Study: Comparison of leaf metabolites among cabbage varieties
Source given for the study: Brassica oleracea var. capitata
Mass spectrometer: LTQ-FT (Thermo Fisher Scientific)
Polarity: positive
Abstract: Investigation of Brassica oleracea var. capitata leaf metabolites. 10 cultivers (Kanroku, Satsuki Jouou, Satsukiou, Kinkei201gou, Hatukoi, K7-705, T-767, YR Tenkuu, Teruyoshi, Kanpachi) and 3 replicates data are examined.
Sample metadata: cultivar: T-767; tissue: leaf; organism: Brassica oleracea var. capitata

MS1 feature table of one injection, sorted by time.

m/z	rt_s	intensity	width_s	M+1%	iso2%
540.604	819	5.7e3	18	-	-
294.263	821	1.2e4	41	-	-
223.610	821	8.4e3	28	-	-
266.235	821	5.0e3	16	-	-
360.132	823	3.4e4	14	-	-
818.412	823	1.4e4	60	-	-
381.035	823	1.4e4	19	-	-
324.207	823	1.1e4	62	-	-
811.918	824	2.5e4	74	-	-
235.183	824	2.4e4	5	-	-
224.185	824	1.6e4	12	-	-
320.134	824	1.3e4	30	-	-
379.029	824	7.9e3	95	-	-
1120.644	824	6.6e3	25	-	-
236.184	826	3.0e4	18	-	-
337.160	826	1.7e4	10	-	-
391.284	826	1.6e4	28	-	-
195.087	826	1.4e4	18	-	-
382.029	826	1.1e4	23	-	-
308.269	826	9.6e3	16	-	-
811.440	826	6.4e3	28	-	-
320.133	829	2.1e4	9	-	-
1118.764	829	6.5e3	43	-	-
328.159	831	2.3e4	9	-	-
1121.730	831	9.2e3	24	-	-
469.340	831	7.4e3	41	-	-
247.129	833	1.6e4	8	-	-
551.351	833	1.6e4	16	82	-
308.269	833	7.8e3	15	-	-
508.148	835	3.8e4	8	-	-
249.206	835	1.9e4	34	-	-
810.957	835	5.9e3	29	-	-
282.279	837	5.3e3	15	-	-
294.263	839	1.1e4	11	-	-
172.133	839	5.2e3	18	-	-
611.263	841	6.0e3	26	-	-
223.611	844	9.1e3	9	-	-
267.097	845	2.3e4	11	-	-
274.006	845	1.3e4	24	-	-
223.608	845	8.8e3	46	-	-
226.071	847	2.2e4	11	-	-
198.185	847	1.3e4	20	-	-
309.997	847	9.1e3	39	-	-
378.026	849	4.1e4	208	-	-
540.612	849	3.7e4	35	-	-
328.087	849	2.0e4	18	-	-
224.185	849	1.9e4	18	-	-
310.077	849	1.2e4	13	-	-
337.160	851	1.5e4	13	-	-
224.011	851	9.2e3	29	-	-
1119.649	851	8.1e3	61	-	-
489.160	853	2.3e4	13	-	-
818.913	853	1.1e4	21	-	-
268.061	853	7.9e3	33	-	-
267.236	855	9.0e3	40	-	-
195.084	858	5.5e3	18	-	-
474.106	860	3.2e4	11	-	-
320.134	860	2.3e4	18	-	-
428.191	860	1.5e4	23	-	-
365.191	860	1.3e4	15	-	-
198.185	860	1.1e4	13	-	-
337.160	862	3.1e4	17	-	-
470.356	862	1.5e4	47	-	-
143.118	862	9.4e3	24	-	-
380.041	862	6.2e3	109	-	-
812.419	864	9.2e3	80	-	-
163.089	866	1.3e4	14	-	-
198.185	866	1.2e4	10	-	-
274.006	866	8.9e3	16	-	-
811.900	866	8.1e3	42	-	-
412.192	868	2.9e4	10	-	-
191.121	868	1.6e4	10	-	-
195.087	868	1.6e4	36	-	-
1123.676	869	3.9e4	56	65	-
482.089	869	2.4e4	12	-	-
610.273	869	1.7e4	77	-	-
391.284	869	9.0e3	14	-	-
485.212	874	3.7e4	8	-	-
163.090	874	2.3e4	9	-	-
249.206	874	2.2e4	36	-	-
385.106	874	1.5e4	14	-	-
224.185	875	1.7e4	35	-	-
382.029	875	1.5e4	44	-	-
414.284	877	4.0e4	10	-	-
311.136	877	3.8e4	8	-	-
1495.730	877	2.5e4	26	-	-
641.270	877	2.2e4	13	-	-
381.035	877	1.5e4	17	-	-
208.113	879	2.7e4	10	-	-
811.401	879	2.4e4	35	-	-
610.294	879	1.7e4	23	-	-
473.212	880	2.8e4	6	-	-
684.249	880	2.5e4	9	-	-
625.274	880	2.1e4	22	-	-
236.184	883	2.7e4	6	-	-
482.086	886	3.3e4	10	-	-
385.105	888	3.9e4	6	-	-
316.085	888	1.1e4	8	-	-
429.131	890	3.4e4	9	43	-
379.044	890	4.2e3	11	-	-
